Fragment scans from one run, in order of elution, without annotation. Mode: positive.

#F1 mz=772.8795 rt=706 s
+++ (> 30 %): m/z 117.0964,175.1387,226.9561,395.2551,453.2968,511.3430,525.3531,725.4987,725.8366,726.1636

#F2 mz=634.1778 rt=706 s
+++ (> 30 %): m/z 226.9567,634.1790
++ (10–30 %): m/z 158.9675,631.4064
+ (≤ 10 %): m/z 90.9854,117.0980,438.2867,460.3074,482.3147,632.4166

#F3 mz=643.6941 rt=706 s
+++ (> 30 %): m/z 117.0956,409.2759,438.2908,496.3324,547.3611,612.4164,640.4105,640.9141,641.4153,641.9173

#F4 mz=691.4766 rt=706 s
+++ (> 30 %): m/z 226.9568,678.2004,688.9606,689.2136,689.4565,689.7118,689.9574,691.4706
++ (10–30 %): m/z 133.0921,519.3420

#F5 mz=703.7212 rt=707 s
+++ (> 30 %): m/z 703.7213
++ (10–30 %): m/z 226.9559
+ (≤ 10 %): m/z 99.0871,158.9709,389.2551,446.2891,447.2914,504.3290,526.3434,701.8063

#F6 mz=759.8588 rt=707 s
+++ (> 30 %): m/z 759.8583
+ (≤ 10 %): m/z 117.0970,409.2703,438.2899,447.2977,467.3107,496.3311,525.3548,740.1758,740.5091

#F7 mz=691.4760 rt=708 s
+++ (> 30 %): m/z 117.0966,226.9563,432.2729,526.3500,612.4116,688.9640,689.2118,689.4631,689.7153,691.4668

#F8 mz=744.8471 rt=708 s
+++ (> 30 %): m/z 725.4996,725.8359,726.1702,744.8472
++ (10–30 %): m/z 467.3122,726.5013,741.1816,741.5128
+ (≤ 10 %): m/z 409.2715,726.8392

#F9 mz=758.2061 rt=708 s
+++ (> 30 %): m/z 402.2662,409.2738,438.2937,460.3034,467.3146,489.3267,496.3344,740.1765,755.1841,756.5016

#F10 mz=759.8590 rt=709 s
+++ (> 30 %): m/z 759.8578
+ (≤ 10 %): m/z 117.0968,175.1384,389.2556,409.2718,438.2921,447.2966,467.3131,489.3257,496.3392

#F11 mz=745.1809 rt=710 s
+++ (> 30 %): m/z 725.5016,725.8349,745.1826
++ (10–30 %): m/z 726.1695,726.5031
+ (≤ 10 %): m/z 409.2710,438.2915,447.2961,467.3119,737.5026

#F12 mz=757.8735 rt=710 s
+++ (> 30 %): m/z 175.1386,233.1795,389.2545,431.2836,460.3062,467.3148,489.3264,518.3477,679.4639,737.5041

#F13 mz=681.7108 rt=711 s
+++ (> 30 %): m/z 681.7093
++ (10–30 %): m/z 678.2086
+ (≤ 10 %): m/z 117.0968,468.3023,475.3174,519.3391,613.4191,678.4563,678.6949,679.4537

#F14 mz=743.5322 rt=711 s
+++ (> 30 %): m/z 725.4984,725.8369,740.1763,740.5088,740.8472,741.1821
++ (10–30 %): m/z 438.2902,467.3119,679.4604,726.1683

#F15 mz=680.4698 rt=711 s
+++ (> 30 %): m/z 677.4146,677.9585,678.2034,678.4171,678.4564,680.4652
++ (10–30 %): m/z 410.2682,446.7905,504.3335,678.7073

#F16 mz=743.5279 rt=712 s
+++ (> 30 %): m/z 409.2724,438.2939,467.3116,496.3319,525.3516,725.4991,725.8339,740.1763,740.5089,740.8447

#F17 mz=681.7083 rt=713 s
+++ (> 30 %): m/z 681.7101
+ (≤ 10 %): m/z 117.0970,389.2495,475.3098,490.3189,533.3515,678.2027,678.4253,678.7068,679.4650

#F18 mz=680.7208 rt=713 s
+++ (> 30 %): m/z 677.4197,678.4525,680.7192
++ (10–30 %): m/z 117.0965,496.3317,497.8188,621.4196,677.9594,678.2063,678.7115

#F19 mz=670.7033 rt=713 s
+++ (> 30 %): m/z 670.7040
++ (10–30 %): m/z 667.2019,667.4507,667.7043
+ (≤ 10 %): m/z 405.2490,432.2718,533.3569,548.8571,655.9331,667.9510

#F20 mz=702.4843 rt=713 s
+++ (> 30 %): m/z 226.9570,681.7082,681.9626,682.2156,698.9561,699.9644
++ (10–30 %): m/z 158.9708,233.1801,525.3585,699.4567

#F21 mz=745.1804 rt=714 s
+++ (> 30 %): m/z 745.1813
+ (≤ 10 %): m/z 380.2494,409.2704,438.2912,467.3123,496.3333,679.4617,725.5014,725.8364,737.5029

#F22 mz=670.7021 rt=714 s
+++ (> 30 %): m/z 670.7007
++ (10–30 %): m/z 667.4539
+ (≤ 10 %): m/z 388.2473,475.3051,526.3420,533.3560,540.3578,577.3765,667.2044,667.6958

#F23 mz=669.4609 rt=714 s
+++ (> 30 %): m/z 158.9690,226.9563,666.9526,667.2011,667.4494,667.7001,667.7920
++ (10–30 %): m/z 133.0925,439.2847,667.9556

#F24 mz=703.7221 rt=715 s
+++ (> 30 %): m/z 226.9572,703.7208
+ (≤ 10 %): m/z 90.9837,362.9299,438.2921,467.3115,496.3298,554.3741,583.3920,687.4485

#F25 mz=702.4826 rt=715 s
+++ (> 30 %): m/z 158.9691,226.9565,681.7120,681.9577,682.2110,698.9597,699.4579
++ (10–30 %): m/z 362.9307,682.4603,699.9686

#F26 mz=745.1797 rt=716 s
+++ (> 30 %): m/z 745.1794
+ (≤ 10 %): m/z 380.2485,389.2538,409.2699,438.2905,447.2914,467.3109,496.3328,525.3530,737.5020

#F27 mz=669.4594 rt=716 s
+++ (> 30 %): m/z 158.9691,226.9548,417.2695,504.3283,533.3453,540.3570,562.3718,667.2005,667.4489,667.6981

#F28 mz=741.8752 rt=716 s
+++ (> 30 %): m/z 117.0968,380.2477,409.2690,438.2905,447.2941,467.3118,496.3313,525.3516,679.4571,737.5006

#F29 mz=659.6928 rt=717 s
+++ (> 30 %): m/z 659.6931
++ (10–30 %): m/z 656.1887,656.4377,656.6929
+ (≤ 10 %): m/z 216.9246,226.9566,644.9327,645.1867,655.9327,656.9388

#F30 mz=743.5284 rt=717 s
+++ (> 30 %): m/z 389.2520,409.2690,438.2901,447.2956,467.3115,496.3316,525.3507,554.3724,737.5020,740.4944

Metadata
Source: Mus musculus
Mass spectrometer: impact
Method: LC-MS C18 positive ESI, maXis Impact
Treatment: Trypanosoma cruzi infection (CL+Luc)
Extract: 50% methanol
Time: day 14 post-infection
Latitude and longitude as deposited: 32.84 N, 117.26 W
Health: Chagas disease (infected)
Infection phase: post
Material: feces
